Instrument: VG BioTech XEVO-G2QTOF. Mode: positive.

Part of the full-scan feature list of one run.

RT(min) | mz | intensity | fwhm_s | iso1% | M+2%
6.13 | 143.039 | 2.2e2 | 8 | - | -
6.13 | 156.991 | 1.6e2 | 3 | - | -
6.13 | 158.949 | 1.2e2 | 2 | - | -
6.13 | 532.317 | 2.6e2 | 2 | - | -
6.13 | 171.992 | 2.0e2 | 2 | - | -
6.13 | 525.222 | 1.7e2 | 3 | - | -
6.13 | 113.015 | 1.4e2 | 3 | - | -
6.13 | 139.108 | 1.2e2 | 1 | - | -
6.13 | 90.505 | 1.9e2 | 9 | - | -
6.14 | 213.149 | 2.9e2 | 1 | - | -
6.14 | 147.930 | 2.6e2 | 3 | - | -
6.14 | 169.981 | 2.2e2 | 1 | - | -
6.14 | 171.147 | 1.5e2 | 3 | - | -
6.14 | 154.991 | 1.3e2 | 1 | - | -
6.14 | 171.139 | 2.1e2 | 1 | - | -
6.14 | 149.931 | 1.8e2 | 2 | - | -
6.14 | 130.050 | 1.6e2 | 3 | - | -
6.14 | 156.987 | 1.4e2 | 1 | - | -
6.14 | 123.081 | 1.4e2 | 2 | - | -
6.14 | 973.512 | 1.3e2 | 2 | - | -
6.15 | 504.287 | 3.3e2 | 2 | - | -
6.15 | 130.008 | 2.8e2 | 4 | - | -
6.15 | 130.005 | 3.2e2 | 2 | - | -
6.15 | 169.121 | 1.7e2 | 3 | - | -
6.16 | 153.127 | 2.8e2 | 6 | - | -
6.16 | 188.956 | 1.7e2 | 1 | - | -
6.16 | 533.327 | 1.5e2 | 2 | - | -
6.17 | 128.950 | 2.2e2 | 1 | - | -
6.17 | 604.280 | 1.6e2 | 2 | - | -
6.17 | 111.521 | 2.0e2 | 3 | - | -
6.19 | 112.019 | 3.7e2 | 2 | - | -
6.19 | 110.023 | 1.5e2 | 2 | - | -
6.19 | 443.314 | 1.4e2 | 1 | - | -
6.19 | 226.177 | 4.0e2 | 2 | - | -
6.19 | 128.952 | 2.1e2 | 2 | - | -
6.19 | 172.106 | 1.5e2 | 4 | - | -
6.20 | 186.953 | 2.4e2 | 2 | - | -
6.20 | 184.989 | 1.5e2 | 2 | - | -
6.20 | 570.235 | 1.4e2 | 2 | - | -
6.20 | 471.267 | 1.5e2 | 2 | - | -
6.21 | 90.504 | 1.5e2 | 6 | - | -
6.21 | 420.258 | 1.6e2 | 3 | - | -
6.21 | 186.958 | 1.6e2 | 4 | - | -
6.21 | 549.229 | 1.5e2 | 7 | - | -
6.21 | 182.986 | 1.3e2 | 3 | - | -
6.21 | 517.209 | 1.2e2 | 4 | - | -
6.22 | 397.126 | 1.4e2 | 5 | - | -
6.25 | 453.266 | 3.6e2 | 5 | - | -
6.25 | 1139.507 | 3.3e2 | 4 | - | -
6.25 | 515.209 | 3.1e2 | 5 | - | -
6.25 | 417.250 | 3.0e2 | 6 | - | -
6.25 | 365.135 | 2.6e2 | 6 | - | -
6.25 | 1059.541 | 2.5e2 | 3 | - | -
6.25 | 153.130 | 1.9e2 | 6 | - | -
6.25 | 107.086 | 1.2e2 | 7 | - | -
6.27 | 1137.503 | 3.6e2 | 5 | - | -
6.27 | 417.234 | 2.1e2 | 4 | - | -
6.27 | 553.255 | 1.9e2 | 5 | - | -
6.27 | 534.222 | 1.7e2 | 6 | - | -
6.28 | 533.212 | 2.7e2 | 6 | - | -
6.28 | 188.961 | 1.7e2 | 5 | - | -
6.29 | 425.266 | 2.9e2 | 3 | - | -
6.29 | 533.229 | 2.9e2 | 2 | - | -
6.29 | 472.275 | 2.1e2 | 5 | - | -
6.29 | 267.170 | 1.8e2 | 2 | - | -
6.29 | 607.178 | 1.5e2 | 2 | - | -
6.29 | 148.061 | 1.2e2 | 3 | - | -
6.30 | 550.205 | 1.7e2 | 2 | - | -
6.31 | 184.985 | 4.0e2 | 5 | - | -
6.31 | 505.198 | 3.2e2 | 2 | - | -
6.32 | 188.956 | 1.8e2 | 2 | - | -
6.32 | 167.143 | 1.4e2 | 2 | - | -
6.32 | 505.186 | 2.3e2 | 2 | - | -
6.32 | 190.954 | 1.5e2 | 1 | - | -
6.33 | 128.950 | 2.5e2 | 9 | - | -
6.33 | 163.037 | 1.7e2 | 3 | - | -
6.34 | 188.960 | 1.4e2 | 1 | - | -
6.34 | 506.315 | 1.4e2 | 2 | 47 | -
6.34 | 153.126 | 2.7e2 | 3 | - | -
6.34 | 295.224 | 2.3e2 | 2 | - | -
6.34 | 169.125 | 2.2e2 | 3 | - | -
6.34 | 285.194 | 1.8e2 | 1 | - | -
6.34 | 509.184 | 1.3e2 | 1 | - | -
6.35 | 90.504 | 2.6e2 | 3 | - | -
6.35 | 453.266 | 2.2e2 | 4 | - | -
6.35 | 195.995 | 1.3e2 | 5 | - | -
6.35 | 186.956 | 2.4e2 | 5 | - | -
6.35 | 285.180 | 2.0e2 | 1 | - | -
6.35 | 143.040 | 1.6e2 | 3 | - | -
6.35 | 111.522 | 3.3e2 | 2 | - | -
6.35 | 130.006 | 2.1e2 | 7 | - | -
6.35 | 506.304 | 1.8e2 | 2 | - | -
6.35 | 171.150 | 1.8e2 | 1 | - | -
6.36 | 534.345 | 2.2e2 | 3 | - | -
6.36 | 123.078 | 1.3e2 | 1 | - | -
6.36 | 163.037 | 1.8e2 | 2 | - | -
6.36 | 209.150 | 1.3e2 | 4 | - | -
6.37 | 149.930 | 2.1e2 | 1 | - | -
6.37 | 223.990 | 1.6e2 | 2 | - | -
6.37 | 453.260 | 2.2e2 | 4 | - | -
6.37 | 190.956 | 1.5e2 | 2 | - | -
6.37 | 113.016 | 1.7e2 | 7 | - | -
6.37 | 112.520 | 1.6e2 | 4 | - | -
6.38 | 182.963 | 1.3e2 | 5 | - | -
6.40 | 153.129 | 3.3e2 | 4 | - | -
6.40 | 128.953 | 2.0e2 | 5 | - | -
6.40 | 452.245 | 1.4e2 | 3 | - | -
6.41 | 532.327 | 3.9e2 | 2 | - | -
6.41 | 110.019 | 3.1e2 | 5 | - | -
6.41 | 131.533 | 1.6e2 | 3 | - | -
6.41 | 185.152 | 1.4e2 | 1 | - | -
6.41 | 433.241 | 2.5e2 | 3 | - | -
6.41 | 102.034 | 1.3e2 | 8 | - | -
6.42 | 533.227 | 3.9e2 | 1 | - | -
6.42 | 190.959 | 2.2e2 | 1 | - | -
6.42 | 147.932 | 1.5e2 | 2 | - | -
6.42 | 435.246 | 2.1e2 | 2 | - | -
6.42 | 153.133 | 1.3e2 | 2 | - | -
6.43 | 451.246 | 2.4e2 | 2 | - | -
6.43 | 143.040 | 1.7e2 | 2 | - | -
6.43 | 504.297 | 3.3e2 | 2 | - | -
6.43 | 169.975 | 2.5e2 | 1 | - | -
6.43 | 130.049 | 2.1e2 | 5 | - | -
6.43 | 417.241 | 1.9e2 | 3 | - | -
6.43 | 742.378 | 1.4e2 | 5 | - | -
6.44 | 91.504 | 1.3e2 | 9 | - | -
6.44 | 182.983 | 1.2e2 | 2 | - | -
6.44 | 169.120 | 1.2e2 | 2 | - | -
6.44 | 293.213 | 1.4e2 | 2 | - | -
6.45 | 516.226 | 3.8e2 | 2 | - | -
6.46 | 183.138 | 1.5e2 | 3 | - | -
6.46 | 604.376 | 1.4e2 | 1 | - | -
6.47 | 171.144 | 1.2e2 | 2 | - | -
6.48 | 111.520 | 2.3e2 | 2 | - | -
6.48 | 102.012 | 1.6e2 | 2 | - | -
6.48 | 195.995 | 1.4e2 | 1 | - | -
6.48 | 190.958 | 1.8e2 | 4 | - | -
6.48 | 197.150 | 1.5e2 | 1 | - | -
6.48 | 171.154 | 1.5e2 | 2 | - | -
6.49 | 439.274 | 1.5e2 | 2 | - | -
6.49 | 182.960 | 1.5e2 | 2 | - | -
6.49 | 153.127 | 3.6e2 | 7 | - | -
6.50 | 90.507 | 2.0e2 | 1 | - | -
6.50 | 139.989 | 3.1e2 | 3 | - | -
6.50 | 439.285 | 1.8e2 | 2 | - | -
6.51 | 113.015 | 1.5e2 | 2 | - | -
6.51 | 436.253 | 1.2e2 | 2 | - | -
6.51 | 609.214 | 1.9e2 | 4 | - | -
6.52 | 471.270 | 3.7e2 | 4 | 37 | -
6.52 | 184.985 | 3.2e2 | 10 | - | -
6.52 | 128.948 | 2.3e2 | 2 | - | -
6.52 | 536.235 | 1.7e2 | 1 | - | -
6.52 | 534.343 | 4.0e2 | 1 | - | -
6.52 | 437.271 | 2.2e2 | 3 | - | -
6.52 | 197.151 | 1.6e2 | 2 | - | -
6.52 | 527.249 | 1.6e2 | 2 | - | -
6.53 | 125.096 | 1.5e2 | 5 | - | -
6.53 | 417.248 | 1.5e2 | 2 | - | -
6.53 | 90.508 | 1.3e2 | 1 | - | -
6.53 | 409.272 | 1.3e2 | 4 | - | -
6.53 | 553.252 | 3.4e2 | 4 | - | -
6.53 | 163.041 | 2.2e2 | 3 | - | -
6.54 | 293.186 | 2.1e2 | 3 | - | -
6.54 | 588.287 | 1.4e2 | 5 | - | -
6.54 | 535.241 | 4.0e2 | 3 | 26 | -
6.54 | 311.200 | 2.0e2 | 5 | - | -
6.54 | 454.264 | 1.9e2 | 5 | - | -
6.54 | 471.250 | 1.4e2 | 3 | - | -
6.57 | 102.011 | 1.4e2 | 4 | - | -
6.57 | 169.971 | 1.4e2 | 3 | - | -
6.57 | 112.520 | 1.2e2 | 4 | - | -
6.57 | 283.167 | 2.7e2 | 3 | - | -
6.57 | 171.138 | 1.6e2 | 4 | - | -
6.57 | 199.168 | 1.5e2 | 3 | - | -
6.58 | 130.968 | 2.2e2 | 3 | - | -
6.58 | 183.139 | 1.7e2 | 3 | - | -
6.58 | 488.309 | 1.3e2 | 3 | - | -
6.59 | 163.037 | 1.8e2 | 3 | - | -
6.59 | 223.169 | 1.6e2 | 7 | - | -
6.59 | 128.954 | 1.5e2 | 4 | - | -
6.59 | 182.984 | 1.4e2 | 1 | - | -
6.59 | 112.515 | 1.3e2 | 3 | - | -
6.59 | 139.985 | 1.3e2 | 2 | - | -
6.59 | 223.984 | 2.2e2 | 2 | - | -
6.60 | 135.117 | 1.6e2 | 1 | - | -
6.60 | 186.981 | 1.5e2 | 2 | - | -
6.61 | 295.227 | 2.2e2 | 2 | - | -
6.61 | 171.104 | 1.6e2 | 1 | - | -
6.61 | 188.958 | 2.4e2 | 2 | - | -
6.61 | 169.084 | 1.7e2 | 2 | - | -
6.62 | 128.950 | 2.8e2 | 1 | - | -
6.62 | 171.135 | 1.9e2 | 3 | - | -
6.63 | 527.191 | 4.0e2 | 4 | - | -
6.63 | 184.983 | 2.7e2 | 3 | - | -
6.63 | 493.182 | 1.2e2 | 1 | - | -
6.63 | 155.145 | 1.2e2 | 2 | - | -
6.63 | 130.011 | 2.3e2 | 1 | - | -
6.63 | 186.981 | 2.0e2 | 2 | - | -
6.64 | 149.930 | 1.6e2 | 6 | - | -
6.64 | 163.035 | 1.3e2 | 3 | - | -
